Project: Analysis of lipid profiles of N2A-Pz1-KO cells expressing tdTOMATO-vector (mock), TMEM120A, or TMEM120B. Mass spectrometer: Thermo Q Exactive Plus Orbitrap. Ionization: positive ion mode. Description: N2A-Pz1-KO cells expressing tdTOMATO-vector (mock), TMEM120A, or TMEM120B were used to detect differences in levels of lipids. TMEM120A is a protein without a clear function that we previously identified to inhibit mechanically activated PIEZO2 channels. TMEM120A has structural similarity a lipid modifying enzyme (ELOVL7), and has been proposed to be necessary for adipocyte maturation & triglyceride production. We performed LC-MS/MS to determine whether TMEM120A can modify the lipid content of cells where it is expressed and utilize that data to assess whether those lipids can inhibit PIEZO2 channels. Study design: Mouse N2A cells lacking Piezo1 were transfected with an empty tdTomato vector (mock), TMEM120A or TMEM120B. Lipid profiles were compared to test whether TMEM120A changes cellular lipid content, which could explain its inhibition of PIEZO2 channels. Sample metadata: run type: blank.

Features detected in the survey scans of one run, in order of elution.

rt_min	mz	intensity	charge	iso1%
9.18	414.3208	4.1e4	-	-
9.18	394.1814	3.6e4	-	-
9.18	327.1585	3.0e4	-	-
9.18	414.2631	2.8e4	-	-
9.18	359.3627	1.9e4	-	-
9.18	420.3102	1.7e4	-	-
9.18	381.2605	1.3e4	-	-
9.19	323.2548	5.5e4	-	-
9.19	336.2165	3.4e4	-	-
9.19	485.1119	2.7e4	-	-
9.19	302.2193	2.3e4	-	-
9.19	364.3049	2.0e4	-	-
9.19	703.5387	2.0e4	-	-
9.19	448.2537	1.6e4	-	-
9.19	442.3885	1.4e4	-	-
9.19	686.3207	1.3e4	-	-
9.19	466.1263	1.3e4	-	-
9.20	314.2684	4.5e4	-	-
9.20	746.5614	3.2e4	1	47
9.20	398.3987	2.8e4	-	-
9.20	339.2888	1.9e4	-	-
9.20	478.3522	1.5e4	-	-
9.20	347.2981	1.5e4	-	-
9.20	392.2271	1.4e4	-	-
9.20	348.2739	1.3e4	-	-
9.20	362.2529	1.3e4	-	-
9.21	406.2940	3.3e4	-	-
9.21	508.1879	3.2e4	1	29
9.21	588.4099	2.2e4	-	-
9.21	322.2348	1.4e4	-	-
9.22	465.1266	5.0e4	-	-
9.22	445.1195	4.8e4	1	31
9.22	587.4234	1.8e4	-	-
9.22	333.2420	1.6e4	-	-
9.22	320.3154	1.5e4	-	-
9.22	484.3991	1.4e4	-	-
9.23	371.1007	5.1e4	1	27
9.23	370.1278	4.2e4	-	-
9.23	335.2980	2.2e4	-	-
9.23	565.4101	1.8e4	-	-
9.23	403.2432	1.8e4	-	-
9.23	315.1932	1.8e4	-	-
9.23	348.3467	1.4e4	-	-
9.23	373.3783	1.4e4	-	-
9.23	327.2308	1.4e4	-	-
9.23	350.9667	1.3e4	-	-
9.23	363.2278	3.6e4	-	-
9.25	362.3258	5.0e4	1	26
9.25	364.3414	1.3e4	-	-
9.25	335.2186	1.3e4	-	-
9.26	391.1062	1.5e4	-	-
9.27	544.3840	1.9e4	-	-
9.28	402.3743	3.4e4	-	-
9.28	659.5127	3.0e4	-	-
9.28	371.2981	2.6e4	-	-
9.28	339.1952	2.0e4	-	-
9.29	373.3500	4.3e4	-	-
9.29	312.2220	4.1e4	-	-
9.29	352.2815	3.5e4	-	-
9.29	394.2947	2.1e4	-	-
9.29	543.3973	2.0e4	-	-
9.29	398.3259	1.6e4	-	-
9.29	405.2628	1.4e4	-	-
9.29	324.2011	1.3e4	-	-
9.30	429.3181	2.5e4	-	-
9.30	402.3209	1.9e4	-	-
9.30	358.2583	1.3e4	-	-
9.31	340.2478	4.3e4	-	-
9.31	327.2523	2.1e4	-	-
9.31	567.9117	1.4e4	-	-
9.31	329.1718	1.4e4	-	-
9.31	539.3411	1.3e4	-	-
9.32	307.1901	4.7e4	-	-
9.32	575.4570	2.5e4	-	-
9.32	382.3075	1.6e4	-	-
9.33	468.4405	1.3e4	-	-
9.34	440.3729	2.7e4	-	-
9.34	343.1969	1.9e4	-	-
9.34	499.3710	1.6e4	-	-
9.34	418.3156	1.4e4	-	-
9.34	412.3416	1.3e4	-	-
9.34	482.4563	1.3e4	-	-
9.35	363.2273	2.9e4	-	-
9.35	399.3575	2.3e4	-	-
9.35	590.3471	2.1e4	1	47
9.35	396.3233	2.1e4	-	-
9.35	521.3842	2.0e4	-	-
9.35	375.2499	1.8e4	-	-
9.35	363.2863	1.8e4	-	-
9.35	454.3885	1.5e4	-	-
9.35	313.1865	1.4e4	-	-
9.36	343.1875	5.1e4	-	-
9.36	408.3103	5.0e4	1	31
9.36	398.3622	2.4e4	-	-
9.36	397.2004	2.0e4	-	-
9.36	489.2267	1.9e4	-	-
9.36	387.3099	1.3e4	-	-
9.36	615.4865	4.2e4	-	-
9.36	576.3314	4.0e4	1	42
9.36	532.4065	3.5e4	-	-
9.36	431.2384	1.9e4	-	-
9.37	422.3258	2.2e4	-	-
9.37	355.3032	1.4e4	-	-
9.38	339.2356	3.2e4	-	-
9.38	589.4725	2.5e4	-	-
9.38	343.2950	1.4e4	-	-
9.39	337.3289	2.8e4	-	-
9.39	506.2533	2.7e4	-	-
9.39	360.3183	1.3e4	-	-
9.41	354.2998	4.5e4	-	-
9.41	386.3621	3.5e4	-	-
9.42	441.4410	2.2e4	-	-
9.42	399.3940	1.6e4	-	-
9.42	457.3136	2.1e4	-	-
9.42	500.3579	1.4e4	-	-
9.43	443.2981	3.0e4	-	-
9.43	389.2292	1.6e4	-	-
9.44	315.3446	3.4e4	-	-
9.44	455.4565	1.6e4	-	-
9.44	401.2510	1.5e4	-	-
9.44	315.3367	1.5e4	-	-
9.44	471.4515	1.3e4	-	-
9.45	376.3179	5.1e4	-	-
9.45	373.2196	3.9e4	-	-
9.45	450.4147	3.0e4	-	-
9.45	327.2525	1.6e4	-	-
9.46	363.3099	4.2e4	-	-
9.46	492.3232	3.3e4	1	37
9.46	392.3128	2.9e4	-	-
9.46	360.3467	1.9e4	-	-
9.46	434.4198	1.4e4	-	-
9.47	400.2476	4.1e4	-	-
9.47	337.2341	3.2e4	-	-
9.47	385.2917	2.5e4	-	-
9.48	456.3101	5.1e4	-	-
9.48	419.2820	1.9e4	-	-
9.48	576.4173	1.8e4	-	-
9.48	477.3581	1.6e4	-	-
9.48	408.3678	1.5e4	-	-
9.48	457.4357	1.4e4	-	-
9.48	391.3410	1.9e4	-	-
9.48	308.2271	1.9e4	-	-
9.48	892.6554	1.8e4	-	-
9.48	427.2800	1.4e4	-	-
9.48	410.2399	1.4e4	-	-
9.48	528.4371	1.4e4	-	-
9.48	354.2679	1.3e4	-	-
9.49	344.3154	4.6e4	-	-
9.49	422.3834	1.4e4	-	-
9.49	404.3365	1.3e4	-	-
9.50	331.1901	4.2e4	-	-
9.51	616.4444	2.3e4	-	-
9.51	455.3447	1.5e4	-	-
9.52	430.3886	4.3e4	1	31
9.52	363.2278	3.1e4	-	-
9.52	418.2945	2.4e4	1	42
9.52	390.1693	2.1e4	-	-
9.52	412.3779	2.1e4	-	-
9.52	393.1280	1.7e4	-	-
9.52	460.1336	1.7e4	-	-
9.52	327.2291	1.4e4	-	-
9.53	392.1333	3.7e4	-	-
9.53	400.3779	3.2e4	-	-
9.53	433.3308	2.1e4	-	-
9.54	457.1591	5.3e4	1	32
9.54	412.2475	3.8e4	1	35
9.54	385.2195	2.7e4	-	-
9.54	848.6291	1.9e4	-	-
9.54	506.4200	1.6e4	-	-
9.55	413.2319	2.6e4	-	-
9.55	403.2433	2.2e4	-	-
9.55	432.3102	2.1e4	-	-
9.55	727.3233	2.0e4	1	62
9.55	367.2813	1.9e4	-	-
9.55	436.2534	1.3e4	-	-
9.55	579.9265	1.3e4	-	-
9.55	510.3994	1.5e4	-	-
9.55	436.8787	1.4e4	-	-
9.56	442.2856	3.3e4	-	-
9.56	430.2431	1.4e4	-	-
9.56	526.4107	1.3e4	-	-
9.56	630.1729	1.3e4	-	-
9.57	467.1146	1.7e4	-	-
9.57	594.4310	1.6e4	-	-
9.57	458.3468	1.6e4	-	-
9.57	448.2285	1.4e4	-	-
9.58	376.3778	2.4e4	-	-
9.59	519.3345	2.5e4	-	-
9.59	366.3209	1.4e4	-	-
9.59	400.3051	1.4e4	-	-
9.60	334.3310	3.6e4	-	-
9.60	406.1381	2.5e4	-	-
9.60	363.2272	2.2e4	-	-
9.61	364.3415	3.5e4	-	-
9.61	804.6029	2.2e4	1	50
9.61	342.2691	1.4e4	-	-
9.61	456.3312	1.3e4	-	-
9.61	354.3361	4.1e4	-	-
9.62	505.2669	4.6e4	-	-
9.62	465.3609	2.3e4	-	-
9.62	606.3871	1.9e4	-	-
9.62	507.2641	1.7e4	-	-
9.62	491.2914	1.5e4	-	-
9.62	572.4178	1.5e4	2	86
9.63	380.1978	2.6e4	-	-
9.63	372.2738	1.6e4	-	-
9.63	326.2378	1.5e4	-	-
9.64	444.3310	2.1e4	-	-
9.64	365.1929	1.7e4	-	-
9.64	375.3057	1.5e4	-	-
9.65	386.1565	2.1e4	-	-
9.65	761.5803	1.5e4	-	-
9.66	469.3128	2.9e4	-	-
9.66	422.3259	1.6e4	-	-
9.66	388.2686	1.6e4	-	-
9.67	468.2949	3.0e4	-	-
9.67	303.2525	2.6e4	-	-
9.67	430.3158	2.3e4	-	-
9.67	548.4514	1.4e4	-	-
9.67	494.2337	1.4e4	-	-
9.67	317.3239	1.3e4	-	-
9.67	327.2523	1.3e4	-	-
9.68	439.4252	5.5e4	-	-
9.68	374.3021	4.5e4	-	-
9.68	760.5769	3.6e4	-	-
9.68	436.2605	5.1e4	1	29
9.68	550.4048	2.0e4	-	-
9.68	592.3715	1.8e4	-	-
9.68	397.3782	1.4e4	-	-
9.68	473.2503	1.3e4	-	-
9.68	344.2426	1.3e4	-	-
9.69	353.3237	3.8e4	-	-
9.69	508.4566	1.7e4	-	-
9.70	321.3187	1.8e4	-	-
9.71	443.3337	3.5e4	-	-
9.72	307.2627	3.2e4	-	-
9.72	440.4284	2.0e4	-	-
9.72	528.3917	2.0e4	-	-
9.73	341.2468	1.9e4	-	-
9.74	716.5508	4.7e4	1	39
9.74	346.2161	1.9e4	-	-
9.74	317.1807	2.5e4	-	-
9.74	308.2553	1.5e4	-	-
9.75	362.3622	4.5e4	1	23
9.75	332.2004	2.4e4	-	-
9.75	400.3416	1.3e4	-	-
9.76	711.5040	1.4e4	-	-
9.76	506.3783	1.4e4	-	-
9.77	336.2908	1.6e4	-	-
9.78	348.3467	1.6e4	-	-
9.79	441.2963	2.2e4	-	-
9.79	309.1481	1.8e4	-	-
9.80	311.1789	2.4e4	-	-
9.80	359.2214	1.6e4	-	-
9.80	354.2635	1.4e4	-	-
9.80	689.4911	1.4e4	-	-
9.81	402.2786	2.4e4	-	-
9.81	421.2709	1.9e4	-	-
9.81	455.3117	1.8e4	-	-
9.82	672.5248	5.3e4	1	36
9.82	478.4462	2.6e4	-	-
9.82	667.4782	2.1e4	2	61
9.83	585.4762	2.9e4	-	-
9.83	342.3362	2.7e4	-	-
9.83	684.3953	2.4e4	1	48
9.84	363.2284	2.1e4	-	-
9.84	645.9668	1.7e4	-	-
9.84	484.3654	1.5e4	2	72
9.85	310.2737	2.0e4	-	-
9.86	377.3257	3.6e4	-	-
9.86	391.2510	1.5e4	-	-
9.87	310.2161	3.7e4	-	-
9.87	464.4305	3.6e4	1	37
9.87	399.3076	2.7e4	-	-
9.87	422.3471	1.3e4	-	-
9.88	320.2791	3.4e4	-	-
9.88	645.4652	2.1e4	-	-
9.88	379.2382	2.0e4	-	-
9.88	403.2816	1.5e4	-	-
9.88	906.6717	1.3e4	-	-
9.89	559.1308	2.6e4	-	-
9.89	426.3573	1.4e4	-	-
9.89	364.3052	1.3e4	-	-
9.90	307.2628	2.6e4	-	-
9.90	519.1384	1.4e4	-	-
9.91	582.2069	4.2e4	1	41
9.91	425.2867	1.4e4	-	-
9.92	537.1491	5.0e4	1	31
9.92	504.4254	1.6e4	-	-
9.93	623.4522	2.6e4	2	67
9.93	310.2429	3.0e4	-	-
9.94	332.3155	3.9e4	-	-
9.95	355.0696	3.5e4	1	22
9.95	390.1065	2.2e4	-	-
9.96	355.2815	3.7e4	-	-
9.96	490.4098	2.2e4	-	-
9.96	329.2682	1.4e4	-	-
9.96	398.3260	1.3e4	-	-
9.97	601.4392	2.3e4	2	62
9.97	418.3691	1.5e4	-	-
9.97	329.2452	1.3e4	-	-
9.99	313.2344	1.3e4	-	-
10.00	339.3254	1.9e4	-	-
10.00	579.4262	2.7e4	-	-
10.00	334.3026	1.6e4	-	-
10.00	315.2300	1.5e4	-	-
10.03	378.3208	1.6e4	-	-
10.03	421.4076	1.4e4	-	-
10.05	434.4200	2.5e4	-	-
10.05	818.6191	1.4e4	1	56
10.06	579.9275	2.1e4	-	-
10.06	557.4131	2.4e4	2	69
10.06	317.2682	1.8e4	-	-
10.07	462.2441	1.9e4	-	-
10.07	390.3208	1.3e4	-	-
10.10	351.2500	2.0e4	-	-
10.10	328.2842	1.9e4	-	-
10.11	774.5928	2.0e4	-	-
10.12	686.3574	2.3e4	-	-
10.12	770.4510	1.8e4	1	44
10.12	756.4354	1.4e4	-	-
10.13	360.3467	4.1e4	-	-
10.13	315.2890	2.2e4	-	-
10.14	318.2998	4.4e4	-	-
10.14	338.2740	3.4e4	-	-
10.14	363.2297	1.5e4	-	-
10.15	311.2547	4.3e4	-	-
10.15	353.3409	3.9e4	-	-
10.15	535.3999	2.6e4	2	47
10.15	325.3208	1.5e4	-	-
10.16	457.3493	2.3e4	-	-
10.16	440.4457	1.9e4	-	-
10.17	332.2791	4.8e4	-	-
10.17	365.2656	1.5e4	-	-
10.17	431.3178	1.3e4	-	-
10.18	676.2635	3.8e4	-	-
10.18	695.3573	2.7e4	-	-
10.18	322.2709	1.8e4	-	-
10.18	410.2399	1.6e4	-	-
10.18	522.4724	1.3e4	-	-
10.19	654.8327	3.8e4	-	-
10.19	730.5666	2.4e4	-	-
10.19	301.2926	2.1e4	-	-
10.19	741.2890	1.7e4	-	-
10.19	719.3187	1.6e4	-	-
10.19	330.1972	1.4e4	-	-
10.19	335.2213	4.6e4	-	-
10.19	302.2448	4.5e4	-	-
10.20	657.3400	5.0e4	-	-
10.21	696.3776	5.0e4	1	34
10.21	316.2558	1.9e4	-	-
10.21	636.2969	1.5e4	-	-
10.22	669.3499	3.8e4	-	-
10.22	417.3021	1.5e4	-	-
10.22	704.1919	1.3e4	-	-
10.23	334.2947	4.6e4	-	-
10.23	370.3674	4.1e4	-	-
10.23	402.3573	2.8e4	-	-
10.23	686.5405	2.6e4	-	-
10.23	427.3891	2.1e4	-	-
10.23	513.3868	1.8e4	-	-
10.23	656.8085	1.7e4	2	97
10.23	662.2950	1.7e4	-	-
10.23	376.3780	1.5e4	-	-
10.23	367.2811	1.3e4	-	-
10.24	422.3259	2.1e4	-	-
10.24	491.3736	1.5e4	-	-
10.25	432.2800	1.4e4	-	-
10.25	300.2893	3.8e4	-	-
10.25	446.3472	2.3e4	-	-
10.25	546.3997	1.6e4	-	-
10.26	304.3205	1.8e4	-	-
10.26	322.2948	1.5e4	-	-
10.27	363.2280	1.8e4	-	-
10.27	756.4353	1.3e4	-	-
10.28	357.3552	1.5e4	-	-
10.29	342.3079	1.5e4	-	-
10.29	451.3026	1.3e4	-	-
10.29	368.3155	1.3e4	-	-
10.29	376.3053	1.3e4	-	-
10.30	335.2550	4.8e4	1	24
10.30	414.3937	3.4e4	1	32
10.30	307.2601	2.5e4	-	-
10.30	413.3233	1.7e4	-	-
10.30	436.3993	1.5e4	-	-
10.30	377.3452	1.5e4	-	-
10.31	375.3103	2.3e4	-	-
10.31	383.3513	1.3e4	-	-
10.31	405.3333	1.3e4	-	-
10.32	669.3309	2.0e4	-	-
10.32	492.4618	1.8e4	-	-
10.32	358.3311	3.6e4	-	-
10.32	305.1508	1.4e4	-	-
10.33	354.3362	5.3e4	1	33
10.33	409.3714	3.6e4	-	-
10.33	376.3181	3.0e4	-	-
10.33	642.5147	2.8e4	-	-
10.33	478.4462	2.6e4	-	-
10.33	327.2290	1.4e4	-	-
10.34	441.4411	3.2e4	-	-
